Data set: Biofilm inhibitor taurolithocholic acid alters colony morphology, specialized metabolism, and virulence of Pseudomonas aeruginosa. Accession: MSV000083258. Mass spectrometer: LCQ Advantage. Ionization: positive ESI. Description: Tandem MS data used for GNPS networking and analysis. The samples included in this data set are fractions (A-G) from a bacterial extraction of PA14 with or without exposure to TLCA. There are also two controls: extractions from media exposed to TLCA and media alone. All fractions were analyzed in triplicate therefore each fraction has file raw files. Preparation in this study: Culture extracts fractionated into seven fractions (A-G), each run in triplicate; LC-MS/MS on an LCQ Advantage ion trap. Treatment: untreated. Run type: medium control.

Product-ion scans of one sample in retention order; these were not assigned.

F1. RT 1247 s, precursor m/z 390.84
strong (>30%): 148.86 278.63 166.61
medium (5-30%): 260.32
weak (<5%): 112.63 259.31 390.78

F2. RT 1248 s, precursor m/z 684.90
strong (>30%): 428.75 429.72
medium (5-30%): 358.34 684.75 354.79 359.49 666.59
weak (<5%): 355.75 268.87 444.70

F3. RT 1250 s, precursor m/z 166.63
strong (>30%): 166.87 148.68
medium (5-30%): 152.42 120.21 134.54 110.72
weak (<5%): 123.78 149.73 147.77 106.91 124.45 83.60 104.31 131.37

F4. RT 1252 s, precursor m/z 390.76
strong (>30%): 148.85 278.62 166.64
medium (5-30%): 260.33
weak (<5%): 112.53 258.87

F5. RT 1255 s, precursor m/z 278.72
strong (>30%): 204.56 148.74
medium (5-30%): 166.68 278.78 260.94 264.37 249.76 203.91 220.65
weak (<5%): 194.89 219.10 118.64 121.83 242.73

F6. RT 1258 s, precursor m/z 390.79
strong (>30%): 148.83 278.64 166.64
medium (5-30%): 260.36 259.39
weak (<5%): 112.36 180.53

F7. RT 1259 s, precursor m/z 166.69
strong (>30%): 166.87 148.76
medium (5-30%): 138.37 120.79 134.41 119.89 112.75 148.02
weak (<5%): 74.65 107.63 157.39 122.64 96.68

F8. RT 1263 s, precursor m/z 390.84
strong (>30%): 148.84 278.59 166.62
medium (5-30%): 260.44 259.62
weak (<5%): 112.57

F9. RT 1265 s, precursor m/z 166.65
strong (>30%): 166.80 148.72
medium (5-30%): 152.42 110.82 124.79 134.61 133.88
weak (<5%): 104.71 120.71 119.84 146.25 108.87 138.74

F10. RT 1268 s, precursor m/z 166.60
strong (>30%): 166.80 148.74
medium (5-30%): 120.86 134.60 133.02 119.74 152.32
weak (<5%): 138.11 138.88 106.62 124.50 107.31 103.47

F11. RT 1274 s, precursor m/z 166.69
strong (>30%): 166.87 148.62
medium (5-30%): 138.72 134.25 124.45 149.58 152.31 93.79 104.97
weak (<5%): 94.39 151.21 95.06 110.85

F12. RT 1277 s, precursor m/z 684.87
strong (>30%): 428.73 429.78
medium (5-30%): 684.84 354.66 359.35 358.27
weak (<5%): 355.61 650.54 445.75 428.03 666.76 667.69
